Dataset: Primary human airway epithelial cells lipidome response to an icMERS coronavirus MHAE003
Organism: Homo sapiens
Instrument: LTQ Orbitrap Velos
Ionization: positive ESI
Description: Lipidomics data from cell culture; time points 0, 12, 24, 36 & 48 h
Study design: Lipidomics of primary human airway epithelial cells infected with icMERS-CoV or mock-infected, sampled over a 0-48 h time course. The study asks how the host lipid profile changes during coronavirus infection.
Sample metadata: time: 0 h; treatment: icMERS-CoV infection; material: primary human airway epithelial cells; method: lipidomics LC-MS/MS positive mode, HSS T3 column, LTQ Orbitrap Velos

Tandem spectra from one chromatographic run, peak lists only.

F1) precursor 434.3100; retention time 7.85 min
268.272 3
269.128 3
371.147 13
374.200 2
376.324 49
377.373 4
388.194 27
389.238 100
416.363 6
417.325 4

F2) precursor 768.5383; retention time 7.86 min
193.071 54
203.223 18
227.185 25
292.259 17
393.370 26
465.174 20
509.413 14
522.452 40
536.211 17
552.414 20
558.385 16
561.692 53
593.492 14
613.109 18
659.465 19
708.866 19
710.348 17
732.380 16
736.496 23
742.109 27
750.505 88
751.506 100

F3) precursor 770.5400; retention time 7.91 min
195.083 21
429.978 21
466.219 19
485.346 29
542.271 22
570.445 66
596.384 21
635.258 22
651.713 20
685.534 19
693.746 36
703.035 31
714.630 31
725.813 35
729.216 36
732.484 21
735.534 43
738.312 29
739.504 46
752.443 100
753.197 95
762.684 39

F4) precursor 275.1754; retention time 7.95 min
149.120 5
153.082 4
173.192 3
175.138 4
177.165 4
179.072 3
187.208 3
199.215 3
201.147 5
203.189 2
205.235 3
207.170 3
215.233 9
217.197 11
219.225 100
220.126 2
229.275 8
231.231 4
233.214 21
239.206 3
247.268 13
257.179 53

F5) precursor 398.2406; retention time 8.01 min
169.083 3
239.221 4
240.185 4
255.154 3
283.047 12
284.164 8
297.264 4
310.303 3
326.286 3
335.283 12
340.186 5
352.360 7
353.286 24
354.280 4
362.342 4
363.348 19
366.403 11
371.213 9
379.392 5
380.380 100
381.342 55
389.911 26

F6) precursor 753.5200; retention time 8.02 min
165.803 2
193.032 2
292.359 3
375.237 3
376.259 66
377.262 100
378.265 55
421.234 3
508.062 3
577.400 3
596.326 3
621.523 3

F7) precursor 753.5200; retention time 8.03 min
376.316 52
377.321 100
378.287 58

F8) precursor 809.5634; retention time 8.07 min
363.271 21
376.387 16
416.176 30
433.158 12
434.303 100
449.455 16
452.475 12
505.335 17
602.608 16
615.047 14
633.611 14
655.318 14
708.705 29
709.560 13
711.193 22
729.607 29
752.221 12
765.415 15
777.607 36
780.307 21
791.558 66
792.617 41

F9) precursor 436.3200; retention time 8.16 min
335.266 4
376.306 17
377.295 100
378.293 21
391.397 6
401.329 2
418.414 11
419.332 11

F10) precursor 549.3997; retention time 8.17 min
98.096 9
156.138 100
174.149 61
376.259 11

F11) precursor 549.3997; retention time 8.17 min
156.090 11
174.071 21
376.293 57
531.453 100

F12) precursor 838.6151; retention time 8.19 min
208.144 64
253.863 14
411.406 16
462.402 29
624.025 18
629.753 19
631.784 82
650.941 17
653.732 75
697.557 47
707.529 21
712.120 21
740.743 41
751.689 100
752.549 15
754.135 21
792.812 38
802.645 18
804.652 15
806.424 21
820.922 91
821.716 47

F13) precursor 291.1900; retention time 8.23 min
125.069 6
149.055 19
163.184 7
169.131 15
179.104 8
189.225 8
193.195 8
195.146 5
203.239 5
209.167 55
217.213 7
218.216 6
221.280 6
231.252 15
233.214 21
235.212 13
245.205 21
249.241 11
255.219 15
263.214 16
273.220 100
274.215 32

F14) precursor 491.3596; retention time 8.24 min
116.108 27
376.351 100
377.223 3
433.399 11

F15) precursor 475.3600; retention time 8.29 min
100.112 66
376.259 100
475.363 19

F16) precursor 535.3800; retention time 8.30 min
142.123 100
160.133 97
376.259 19

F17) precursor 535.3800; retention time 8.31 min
142.062 8
160.096 15
376.278 85
376.917 3
503.330 3
516.617 4
517.444 100

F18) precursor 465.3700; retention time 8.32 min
349.202 3
376.352 68
377.288 100
378.264 87
379.279 4
391.285 2
402.400 26
403.336 2
405.377 7
407.047 3
419.389 4
420.300 24
421.039 3
424.152 3
429.239 3
433.345 3
446.700 6
447.391 13
448.405 3
465.364 15

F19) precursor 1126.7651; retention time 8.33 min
463.503 38
501.482 18
630.565 8
650.441 24
697.164 19
885.729 18
910.830 31
979.403 32
1067.617 20
1094.973 100
1108.664 28
1109.607 94

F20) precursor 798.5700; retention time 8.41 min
423.330 43
591.890 27
601.371 17
613.585 14
642.546 17
645.351 21
672.127 13
702.447 13
710.213 18
711.620 32
713.431 26
717.215 27
736.540 15
738.354 34
739.785 28
752.686 26
763.655 12
766.629 22
773.638 12
776.318 26
780.439 100
781.565 49

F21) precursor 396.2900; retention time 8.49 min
165.054 29
294.846 28
295.004 30
311.128 31
379.268 100
388.727 31

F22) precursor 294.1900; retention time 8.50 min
125.071 1
126.055 2
127.039 1
127.058 1
209.128 12
210.113 10
210.132 9
211.116 6
219.113 5
220.116 3
275.176 1
276.178 2
294.189 100

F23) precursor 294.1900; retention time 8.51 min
195.178 4
209.138 66
210.164 100
211.252 19
219.186 5
220.206 6
275.172 20
276.275 44
277.191 6

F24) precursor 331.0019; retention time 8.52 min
174.953 6
176.972 11
253.013 100
254.197 3
254.968 52
313.197 4

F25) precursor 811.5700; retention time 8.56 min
208.011 63
398.381 53
436.220 89
440.315 27
519.376 29
569.065 29
604.714 67
626.637 72
675.284 30
713.662 52
714.471 66
723.791 26
724.611 72
726.171 33
738.081 34
751.453 33
762.964 34
766.638 29
779.822 67
781.586 32
793.464 100
794.692 83

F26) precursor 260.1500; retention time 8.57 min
176.095 1
177.079 1
245.129 12
260.152 100

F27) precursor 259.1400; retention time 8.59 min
137.174 4
149.181 8
173.112 2
175.122 4
185.101 10
189.138 3
199.172 5
201.105 9
203.105 76
213.087 3
215.257 12
217.100 100
217.868 4
226.245 5
227.122 8
231.197 11
241.108 36
242.182 12

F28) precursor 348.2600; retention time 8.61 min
135.935 4
185.139 4
213.112 17
263.237 5
264.157 19
265.144 6
285.249 7
288.235 11
290.218 6
292.203 100
293.205 5
302.261 9
303.176 5
306.236 57
312.368 8
313.214 6
316.220 27
318.381 5
324.892 4
330.236 59
331.289 28
333.240 5

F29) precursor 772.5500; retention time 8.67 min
176.164 22
184.080 17
290.771 22
397.354 32
436.361 30
477.495 14
493.297 21
551.793 22
558.349 21
674.524 16
693.676 24
695.833 28
719.826 50
731.410 17
737.770 18
740.572 22
741.487 15
742.625 57
746.453 45
754.536 100
755.408 29
764.124 89

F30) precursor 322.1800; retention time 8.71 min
140.032 9
221.210 9
238.218 18
248.033 26
249.281 6
250.297 25
259.277 8
260.325 7
264.249 10
265.225 9
266.259 24
276.315 9
277.257 18
285.345 8
286.341 9
289.234 7
290.348 57
291.243 19
292.244 8
303.259 47
304.277 100
305.165 22
